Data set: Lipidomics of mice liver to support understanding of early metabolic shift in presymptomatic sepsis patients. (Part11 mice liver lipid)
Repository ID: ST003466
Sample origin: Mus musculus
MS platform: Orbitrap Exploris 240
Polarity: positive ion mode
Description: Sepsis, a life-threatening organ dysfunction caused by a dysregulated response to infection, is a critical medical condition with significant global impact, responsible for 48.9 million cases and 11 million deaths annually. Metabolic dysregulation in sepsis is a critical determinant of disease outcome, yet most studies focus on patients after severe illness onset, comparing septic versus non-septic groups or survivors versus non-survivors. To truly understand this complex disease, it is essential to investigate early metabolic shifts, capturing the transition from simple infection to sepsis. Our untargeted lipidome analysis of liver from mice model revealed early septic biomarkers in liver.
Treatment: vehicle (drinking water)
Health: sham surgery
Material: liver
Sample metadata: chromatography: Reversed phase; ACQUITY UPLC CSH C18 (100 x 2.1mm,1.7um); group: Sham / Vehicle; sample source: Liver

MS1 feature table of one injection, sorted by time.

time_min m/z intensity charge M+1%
13.30 782.354 6.3e5 - -
13.30 776.076 6.3e5 - -
13.30 751.555 6.1e5 - -
13.30 756.560 6.1e5 - -
13.30 783.910 5.7e5 - -
13.30 771.013 5.5e5 - -
13.30 841.495 5.4e5 - -
13.30 852.626 5.4e5 - -
13.30 786.829 5.4e5 - -
13.30 761.448 5.2e5 - -
13.30 1009.748 5.0e5 - -
13.30 794.211 5.0e5 - -
13.30 1169.615 5.0e5 - -
13.30 1169.364 4.9e5 2 74
13.30 788.797 4.7e5 - -
13.30 805.263 4.7e5 - -
13.30 841.743 4.6e5 - -
13.30 764.677 4.3e5 - -
13.30 772.788 4.3e5 - -
13.30 792.087 4.1e5 - -
13.30 764.453 4.0e5 3 145
13.30 735.433 3.9e5 - -
13.30 784.132 3.8e5 - -
13.30 803.215 3.8e5 - -
13.30 792.250 3.8e5 - -
13.30 948.695 3.6e5 - -
13.30 780.908 3.5e5 - -
13.30 856.130 3.3e5 - -
13.30 787.470 3.0e5 - -
13.30 754.430 2.7e5 - -
13.32 892.661 7.1e5 - -
13.32 795.255 6.1e5 3 143
13.32 779.019 5.7e5 - -
13.32 798.697 5.6e5 - -
13.32 769.457 5.4e5 - -
13.32 832.488 5.4e5 - -
13.32 748.218 5.3e5 - -
13.32 777.461 5.3e5 - -
13.32 814.100 5.3e5 2 99
13.32 766.121 5.2e5 - -
13.32 834.365 4.9e5 - -
13.32 754.779 4.9e5 - -
13.32 843.496 4.8e5 - -
13.32 759.441 4.8e5 - -
13.32 814.479 4.7e5 - -
13.32 784.021 4.6e5 - -
13.32 927.490 4.4e5 - -
13.32 795.473 4.4e5 - -
13.32 756.447 4.4e5 - -
13.32 845.121 4.3e5 - -
13.32 819.483 4.3e5 - -
13.32 767.788 4.2e5 - -
13.32 821.354 4.2e5 - -
13.32 741.767 4.1e5 - -
13.32 874.265 4.0e5 - -
13.32 832.114 4.0e5 - -
13.32 780.798 4.0e5 - -
13.32 821.108 3.5e5 - -
13.32 717.533 3.3e5 - -
13.32 808.262 3.3e5 - -
13.33 759.565 1.1e6 - -
13.33 819.605 9.2e5 - -
13.33 848.658 8.9e5 1 63
13.33 764.569 8.4e5 - -
13.33 785.799 6.8e5 - -
13.33 796.698 6.8e5 - -
13.33 801.712 6.7e5 - -
13.33 808.474 6.7e5 - -
13.33 806.600 6.4e5 - -
13.33 806.968 6.2e5 - -
13.33 786.914 6.1e5 3 75
13.33 774.126 6.1e5 - -
13.33 782.468 6.1e5 - -
13.33 793.585 6.0e5 - -
13.33 767.898 5.7e5 - -
13.33 826.733 5.6e5 - -
13.33 793.695 5.6e5 - -
13.33 785.915 5.5e5 - -
13.33 778.911 5.5e5 - -
13.33 850.499 5.2e5 - -
13.33 815.850 5.1e5 - -
13.33 962.716 4.9e5 - -
13.33 774.352 4.9e5 - -
13.33 881.649 4.8e5 - -
13.33 1198.386 4.7e5 - -
13.33 766.008 4.7e5 - -
13.33 950.908 4.6e5 - -
13.33 859.506 4.5e5 - -
13.33 767.676 4.5e5 - -
13.33 951.109 4.4e5 - -
13.33 790.250 4.4e5 - -
13.33 879.649 4.2e5 - -
13.33 806.478 4.2e5 - -
13.33 844.869 4.2e5 - -
13.33 796.919 4.1e5 - -
13.33 939.098 4.0e5 - -
13.33 1198.636 3.7e5 - -
13.33 861.509 3.1e5 - -
13.34 788.578 8.0e5 3 95
13.34 791.803 6.9e5 - -
